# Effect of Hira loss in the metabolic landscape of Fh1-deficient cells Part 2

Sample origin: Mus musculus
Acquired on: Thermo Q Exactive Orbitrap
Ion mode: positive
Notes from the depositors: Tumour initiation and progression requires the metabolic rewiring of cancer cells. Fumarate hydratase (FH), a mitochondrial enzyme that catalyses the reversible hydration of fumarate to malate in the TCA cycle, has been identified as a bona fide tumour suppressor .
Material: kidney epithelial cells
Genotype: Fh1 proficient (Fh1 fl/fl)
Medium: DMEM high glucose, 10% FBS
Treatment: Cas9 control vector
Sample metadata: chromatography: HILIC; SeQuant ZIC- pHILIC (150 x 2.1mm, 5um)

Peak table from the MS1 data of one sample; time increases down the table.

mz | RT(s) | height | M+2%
263.106 | 644 | 1.8e5 | -
183.078 | 644 | 1.6e5 | -
117.091 | 644 | 1.5e5 | -
408.209 | 644 | 1.4e5 | -
822.808 | 644 | 1.4e5 | -
261.155 | 644 | 1.3e5 | -
256.165 | 644 | 1.1e5 | -
389.177 | 645 | 6.2e5 | -
686.098 | 645 | 5.3e5 | -
382.200 | 645 | 4.4e5 | -
875.203 | 645 | 2.0e5 | -
564.358 | 645 | 1.9e5 | -
245.150 | 645 | 1.6e5 | -
104.107 | 645 | 1.3e5 | -
125.107 | 645 | 1.3e5 | -
608.384 | 645 | 1.3e5 | -
404.037 | 645 | 1.2e5 | -
252.188 | 645 | 1.2e5 | -
148.097 | 645 | 1.1e5 | -
213.094 | 647 | 1.2e6 | -
270.148 | 647 | 8.5e5 | -
144.982 | 647 | 7.2e5 | -
430.185 | 647 | 5.4e5 | -
383.217 | 647 | 3.4e5 | -
204.134 | 647 | 3.1e5 | -
399.144 | 647 | 2.7e5 | -
317.138 | 647 | 2.6e5 | -
193.133 | 647 | 1.6e5 | -
191.128 | 647 | 1.6e5 | -
344.181 | 647 | 1.6e5 | -
136.062 | 648 | 1.2e6 | -
212.081 | 648 | 7.7e5 | -
272.172 | 648 | 5.6e5 | -
212.063 | 648 | 5.4e5 | -
212.181 | 648 | 4.1e5 | -
146.980 | 648 | 3.4e5 | -
329.149 | 648 | 3.0e5 | -
195.122 | 648 | 2.4e5 | -
244.165 | 648 | 2.3e5 | -
822.686 | 648 | 1.6e5 | -
163.054 | 648 | 1.4e5 | -
542.068 | 649 | 7.5e5 | -
361.171 | 649 | 5.6e5 | -
276.196 | 649 | 4.3e5 | -
73.790 | 649 | 3.7e5 | -
84.043 | 649 | 2.8e5 | -
73.789 | 649 | 2.4e5 | -
160.097 | 649 | 2.3e5 | -
131.107 | 649 | 2.0e5 | -
162.022 | 649 | 2.0e5 | -
572.270 | 649 | 1.9e5 | -
308.033 | 649 | 1.7e5 | -
202.071 | 649 | 1.7e5 | -
215.102 | 649 | 1.3e5 | -
118.061 | 650 | 1.0e6 | -
428.036 | 650 | 3.5e5 | -
257.149 | 650 | 2.6e5 | -
731.277 | 650 | 2.5e5 | -
76.021 | 650 | 2.3e5 | -
220.081 | 650 | 2.1e5 | -
198.089 | 650 | 2.0e5 | -
237.169 | 650 | 1.6e5 | -
183.101 | 650 | 1.1e5 | -
212.118 | 652 | 9.8e5 | -
298.096 | 652 | 4.0e5 | -
332.999 | 652 | 3.3e5 | -
306.075 | 652 | 3.0e5 | -
313.175 | 652 | 2.9e5 | -
168.069 | 652 | 2.8e5 | -
77.022 | 652 | 2.6e5 | -
404.236 | 652 | 2.6e5 | -
247.093 | 652 | 2.0e5 | -
347.170 | 652 | 1.9e5 | -
469.071 | 652 | 1.9e5 | -
291.064 | 652 | 1.7e5 | -
233.059 | 653 | 6.1e5 | -
829.903 | 653 | 3.7e5 | -
829.965 | 653 | 3.0e5 | -
288.253 | 653 | 2.9e5 | -
150.076 | 653 | 2.2e5 | -
501.168 | 653 | 1.9e5 | -
394.189 | 653 | 1.8e5 | -
637.157 | 654 | 6.3e5 | -
487.207 | 654 | 2.4e5 | -
879.169 | 654 | 1.9e5 | -
123.040 | 654 | 1.7e5 | -
473.120 | 655 | 5.8e5 | -
400.244 | 655 | 4.9e5 | -
305.251 | 655 | 3.5e5 | -
279.159 | 655 | 3.1e5 | -
419.188 | 655 | 2.7e5 | -
148.012 | 657 | 9.9e5 | -
198.053 | 657 | 8.4e5 | -
148.051 | 657 | 8.2e5 | -
148.044 | 657 | 6.3e5 | -
148.082 | 657 | 5.1e5 | -
431.119 | 657 | 5.0e5 | -
778.221 | 657 | 4.8e5 | -
545.128 | 657 | 4.7e5 | -
148.009 | 657 | 3.9e5 | -
212.126 | 657 | 3.5e5 | -
476.058 | 657 | 2.9e5 | -
386.192 | 657 | 2.9e5 | -
130.010 | 657 | 2.8e5 | -
212.012 | 657 | 2.7e5 | -
130.042 | 657 | 1.8e5 | -
238.045 | 658 | 9.8e5 | -
333.176 | 658 | 8.0e5 | -
88.076 | 658 | 6.0e5 | -
136.022 | 658 | 4.2e5 | -
250.051 | 658 | 4.1e5 | -
212.111 | 658 | 3.2e5 | -
530.270 | 658 | 2.4e5 | -
125.071 | 658 | 1.4e5 | -
76.019 | 658 | 1.2e5 | -
352.055 | 658 | 1.1e5 | -
189.087 | 659 | 3.8e5 | -
85.028 | 659 | 3.7e5 | -
217.107 | 659 | 3.0e5 | -
80.049 | 659 | 2.9e5 | -
157.097 | 659 | 2.8e5 | -
404.187 | 659 | 2.5e5 | -
246.079 | 660 | 7.4e5 | -
295.113 | 660 | 6.0e5 | -
172.060 | 660 | 4.5e5 | -
346.047 | 660 | 4.3e5 | -
391.182 | 660 | 3.1e5 | -
474.061 | 660 | 2.2e5 | -
148.046 | 662 | 6.5e5 | -
889.249 | 662 | 5.1e5 | -
541.161 | 662 | 4.3e5 | -
329.193 | 662 | 2.5e5 | -
301.187 | 662 | 2.1e5 | -
151.068 | 662 | 1.5e5 | -
490.176 | 663 | 8.5e5 | -
190.071 | 663 | 5.4e5 | -
831.115 | 663 | 4.0e5 | -
391.193 | 663 | 3.8e5 | -
380.130 | 663 | 3.7e5 | -
309.129 | 663 | 3.1e5 | -
550.286 | 663 | 2.0e5 | -
212.009 | 663 | 1.7e5 | -
365.105 | 664 | 6.4e5 | -
271.090 | 664 | 6.0e5 | -
460.195 | 664 | 5.9e5 | -
164.092 | 664 | 2.3e5 | -
513.139 | 665 | 1.0e6 | -
304.114 | 665 | 4.6e5 | -
328.111 | 665 | 3.3e5 | -
270.148 | 665 | 3.2e5 | -
399.128 | 665 | 2.8e5 | -
97.040 | 665 | 2.0e5 | -
432.173 | 667 | 8.4e5 | -
89.071 | 667 | 1.1e5 | -
830.946 | 668 | 9.1e5 | -
489.196 | 669 | 1.0e6 | -
263.087 | 669 | 1.0e6 | -
251.185 | 669 | 7.9e5 | -
397.156 | 669 | 5.8e5 | -
366.944 | 669 | 2.2e5 | -
184.122 | 670 | 7.0e5 | -
560.216 | 670 | 5.0e5 | -
71.072 | 670 | 2.2e5 | -
367.120 | 672 | 1.1e6 | -
219.097 | 672 | 8.1e5 | -
156.042 | 673 | 9.2e5 | -
641.737 | 673 | 7.3e5 | -
768.121 | 673 | 6.9e5 | -
572.186 | 674 | 6.7e5 | -
86.095 | 674 | 6.4e5 | -
91.784 | 674 | 3.0e5 | -
80.972 | 674 | 2.7e5 | -
339.108 | 675 | 1.2e6 | -
162.076 | 675 | 8.0e5 | -
104.107 | 677 | 1.2e6 | -
118.086 | 677 | 9.5e5 | -
370.147 | 677 | 2.5e5 | -
84.064 | 677 | 1.8e5 | -
184.113 | 678 | 8.4e5 | -
166.026 | 678 | 7.7e5 | -
116.034 | 679 | 8.8e5 | -
86.096 | 679 | 6.9e5 | -
263.054 | 679 | 4.6e5 | -
184.146 | 680 | 6.2e5 | -
476.307 | 680 | 5.7e5 | -
378.124 | 680 | 3.9e5 | -
367.211 | 680 | 3.7e5 | -
354.179 | 680 | 1.8e5 | -
830.867 | 681 | 6.0e5 | -
866.606 | 681 | 3.8e5 | -
242.077 | 683 | 3.2e5 | -
476.161 | 683 | 3.1e5 | -
343.123 | 684 | 1.2e6 | -
184.009 | 684 | 6.4e5 | -
425.044 | 684 | 4.8e5 | -
163.060 | 684 | 4.7e5 | -
116.071 | 684 | 3.8e5 | -
151.096 | 684 | 2.6e5 | -
377.150 | 685 | 1.0e6 | -
74.096 | 685 | 7.1e5 | -
